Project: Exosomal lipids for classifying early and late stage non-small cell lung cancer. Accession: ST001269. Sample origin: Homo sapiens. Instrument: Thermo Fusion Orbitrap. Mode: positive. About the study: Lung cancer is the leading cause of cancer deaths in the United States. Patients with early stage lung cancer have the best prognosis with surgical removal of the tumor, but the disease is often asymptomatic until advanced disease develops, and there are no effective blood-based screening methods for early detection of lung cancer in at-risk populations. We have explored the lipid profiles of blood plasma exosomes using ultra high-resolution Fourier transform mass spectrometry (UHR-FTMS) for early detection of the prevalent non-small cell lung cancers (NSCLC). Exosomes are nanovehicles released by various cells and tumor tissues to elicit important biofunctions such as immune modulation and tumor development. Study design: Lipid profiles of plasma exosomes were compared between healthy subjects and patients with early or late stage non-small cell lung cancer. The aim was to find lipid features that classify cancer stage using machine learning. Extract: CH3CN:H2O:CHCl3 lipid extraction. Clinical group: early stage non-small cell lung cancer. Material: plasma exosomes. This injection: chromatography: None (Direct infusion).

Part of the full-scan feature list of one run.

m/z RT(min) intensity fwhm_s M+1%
808.585 6.35 3.5e5 54 -
893.700 6.35 1.7e5 167 -
696.607 6.35 5.6e4 189 -
561.331 6.35 5.5e4 167 -
605.357 6.35 4.8e4 86 -
926.817 6.44 8.7e4 38 -
712.551 6.44 7.5e4 248 -
599.444 6.44 6.8e4 135 -
917.700 6.44 5.6e4 97 -
924.750 6.44 5.2e4 54 -
669.558 6.44 4.5e4 43 -
262.188 6.44 4.4e4 210 -
258.170 6.44 4.4e4 129 -
848.770 6.53 6.5e5 59 -
822.482 6.53 9.7e4 151 -
512.504 6.53 4.9e4 43 -
191.107 6.53 4.8e4 108 -
689.555 6.53 4.5e4 92 -
773.589 6.53 4.4e4 59 -
806.508 6.62 4.0e4 81 -
537.169 6.62 3.8e4 86 -
898.786 6.71 5.5e5 75 -
808.585 6.71 3.9e5 43 -
689.563 6.71 7.1e4 237 -
562.343 6.71 6.2e4 221 -
432.368 6.71 5.3e4 27 -
533.341 6.71 5.2e4 97 -
920.719 6.71 5.0e4 215 -
299.185 6.71 4.3e4 65 -
1215.747 6.71 3.8e4 43 -
220.182 6.71 3.8e4 97 -
300.202 6.80 4.5e5 81 -
386.238 6.80 7.0e4 97 -
570.458 6.80 6.8e4 242 -
430.265 6.80 6.4e4 296 -
796.621 6.80 5.7e4 221 -
393.298 6.80 5.4e4 81 -
360.238 6.80 5.0e4 183 -
327.078 6.80 4.9e4 54 -
1316.206 6.80 4.9e4 97 -
